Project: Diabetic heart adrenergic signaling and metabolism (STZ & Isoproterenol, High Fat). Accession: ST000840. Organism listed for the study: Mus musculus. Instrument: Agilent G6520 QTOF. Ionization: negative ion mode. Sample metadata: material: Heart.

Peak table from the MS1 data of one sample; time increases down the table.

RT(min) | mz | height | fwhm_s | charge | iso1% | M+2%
8.08 | 263.008 | 8.6e2 | 19 | - | - | -
8.10 | 392.292 | 1.3e3 | 44 | - | - | -
8.10 | 120.039 | 1.0e3 | 67 | - | - | -
8.11 | 230.984 | 7.4e2 | 8 | - | - | -
8.15 | 176.898 | 1.1e3 | 11 | - | - | -
8.15 | 111.001 | 9.2e2 | 35 | - | - | -
8.16 | 193.057 | 1.1e3 | 9 | - | - | -
8.18 | 991.953 | 1.1e3 | 266 | - | - | -
8.18 | 291.103 | 8.2e2 | 12 | - | - | -
8.21 | 265.030 | 9.8e2 | 63 | - | - | -
8.21 | 209.069 | 8.0e2 | 31 | - | - | -
8.21 | 134.973 | 7.3e2 | 36 | - | - | -
8.23 | 288.911 | 7.3e2 | 22 | - | - | -
8.24 | 180.927 | 6.9e2 | 27 | - | - | -
8.26 | 599.238 | 8.4e2 | 8 | - | - | -
8.29 | 155.948 | 6.9e2 | 13 | - | - | -
8.31 | 176.902 | 9.7e2 | 14 | - | - | -
8.31 | 161.843 | 9.4e2 | 53 | - | - | -
8.34 | 210.935 | 9.8e2 | 15 | - | - | -
8.36 | 195.813 | 9.1e2 | 17 | - | - | -
8.36 | 280.985 | 7.5e2 | 38 | - | - | -
8.38 | 572.499 | 8.2e2 | 27 | - | - | -
8.39 | 389.311 | 1.1e3 | 49 | - | - | -
8.41 | 176.897 | 1.3e3 | 10 | - | - | -
8.41 | 171.139 | 7.0e2 | 17 | - | - | -
8.43 | 229.165 | 7.1e2 | 11 | - | - | -
8.44 | 519.109 | 9.2e2 | 39 | - | - | -
8.44 | 199.806 | 6.9e2 | 66 | - | - | -
8.46 | 134.974 | 8.7e2 | 16 | - | - | -
8.48 | 617.445 | 6.8e2 | 11 | - | - | -
8.49 | 465.126 | 9.2e2 | 12 | - | - | -
8.51 | 235.001 | 8.6e2 | 28 | - | - | -
8.53 | 275.106 | 1.2e3 | 11 | - | - | -
8.56 | 573.497 | 1.2e3 | 72 | - | - | -
8.58 | 327.030 | 1.1e3 | 36 | - | - | -
8.58 | 196.905 | 7.7e2 | 18 | - | - | -
8.59 | 290.065 | 7.1e2 | 40 | - | - | -
8.63 | 198.960 | 1.0e3 | 9 | - | - | -
8.63 | 444.136 | 9.3e2 | 47 | - | - | -
8.63 | 261.059 | 8.6e2 | 59 | - | - | -
